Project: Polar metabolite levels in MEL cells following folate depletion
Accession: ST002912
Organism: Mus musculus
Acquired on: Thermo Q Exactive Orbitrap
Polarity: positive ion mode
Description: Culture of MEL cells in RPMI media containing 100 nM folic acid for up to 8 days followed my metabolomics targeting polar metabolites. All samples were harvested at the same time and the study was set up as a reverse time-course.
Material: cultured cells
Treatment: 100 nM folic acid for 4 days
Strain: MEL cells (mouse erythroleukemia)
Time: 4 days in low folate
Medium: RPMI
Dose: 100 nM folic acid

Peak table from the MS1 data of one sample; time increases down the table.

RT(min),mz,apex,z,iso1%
5.63,132.107,1.8e5,-,-
5.63,281.086,1.2e5,-,-
5.63,158.118,1.1e5,-,-
5.63,98.096,8.5e4,-,-
5.63,227.103,8.3e4,-,-
5.63,199.049,7.8e4,-,-
5.63,707.541,7.1e4,-,-
5.63,789.617,6.9e4,-,-
5.63,614.483,6.0e4,-,-
5.63,360.311,5.8e4,-,-
5.63,150.027,5.6e4,-,-
5.66,142.123,1.0e5,-,-
5.66,211.200,8.6e4,-,-
5.66,83.060,8.4e4,-,-
5.66,275.233,5.8e4,-,-
5.66,283.190,5.7e4,-,-
5.66,258.170,5.6e4,-,-
5.66,193.159,5.5e4,-,-
5.66,294.122,5.3e4,-,-
5.68,128.045,1.1e5,-,-
5.70,157.170,8.5e4,-,-
5.70,111.055,6.2e4,-,-
5.73,88.051,9.9e4,-,-
5.73,165.114,6.3e4,-,-
5.73,203.184,6.0e4,-,-
5.73,238.180,6.0e4,-,-
5.73,76.076,5.9e4,-,-
5.75,216.098,8.1e5,1,12
5.75,200.128,6.4e4,-,-
5.75,172.097,6.0e4,-,-
5.75,173.129,6.0e4,-,-
5.75,156.138,5.9e4,-,-
5.78,102.055,6.5e4,-,-
5.78,342.191,5.4e4,-,-
5.82,344.163,2.1e5,-,-
5.82,257.153,1.0e5,-,-
5.82,174.040,1.0e5,-,-
5.82,235.101,6.6e4,-,-
5.82,232.154,5.5e4,-,-
5.85,297.165,3.4e5,-,-
5.85,252.108,1.8e5,-,-
5.85,82.014,8.5e4,-,-
5.85,311.185,6.5e4,-,-
5.85,285.108,6.2e4,-,-
5.85,266.091,6.1e4,-,-
5.85,139.113,5.5e4,-,-
5.85,125.038,5.4e4,-,-
5.87,274.089,1.5e5,-,-
5.87,138.055,8.7e4,-,-
5.87,171.186,5.7e4,-,-
5.90,234.097,7.6e5,-,-
5.90,210.196,5.3e5,-,-
5.90,143.056,1.6e5,-,-
5.90,115.061,1.5e5,-,-
5.90,358.980,1.3e5,-,-
5.90,91.743,8.2e4,-,-
5.90,461.273,6.8e4,-,-
5.90,155.118,6.5e4,-,-
5.90,394.189,5.7e4,-,-
5.90,439.382,5.4e4,-,-
5.92,128.058,2.1e5,-,-
5.92,300.120,1.8e5,-,-
5.92,314.147,9.0e4,-,-
5.92,113.048,7.4e4,-,-
5.92,189.179,6.6e4,-,-
5.92,160.181,6.1e4,-,-
5.92,374.217,5.9e4,-,-
5.92,275.233,5.5e4,-,-
5.94,126.054,4.0e5,-,-
5.94,162.083,3.6e5,-,-
5.94,130.086,2.6e5,-,-
5.94,273.119,2.3e5,-,-
5.94,415.042,1.7e5,-,-
5.94,162.021,1.1e5,-,-
5.94,168.158,7.9e4,-,-
5.94,413.177,7.8e4,-,-
5.94,129.139,7.1e4,-,-
5.94,296.258,6.6e4,-,-
5.94,147.169,5.8e4,-,-
5.94,102.055,5.4e4,-,-
5.97,184.058,5.0e5,-,-
5.97,84.044,4.7e5,-,-
5.97,173.056,1.4e5,-,-
5.97,168.090,1.4e5,-,-
5.97,238.105,1.1e5,-,-
5.97,91.743,9.8e4,-,-
5.97,228.123,9.4e4,-,-
5.97,808.582,9.2e4,-,-
5.97,383.202,8.7e4,-,-
5.97,250.051,7.5e4,-,-
5.97,162.144,7.2e4,-,-
5.97,133.134,6.8e4,-,-
5.97,471.105,6.6e4,-,-
5.97,400.243,6.3e4,-,-
5.97,369.213,5.8e4,-,-
5.97,425.301,5.7e4,-,-
5.97,748.611,5.7e4,-,-
5.99,162.069,5.1e5,-,-
5.99,162.070,4.6e5,-,-
5.99,206.040,2.0e5,-,-
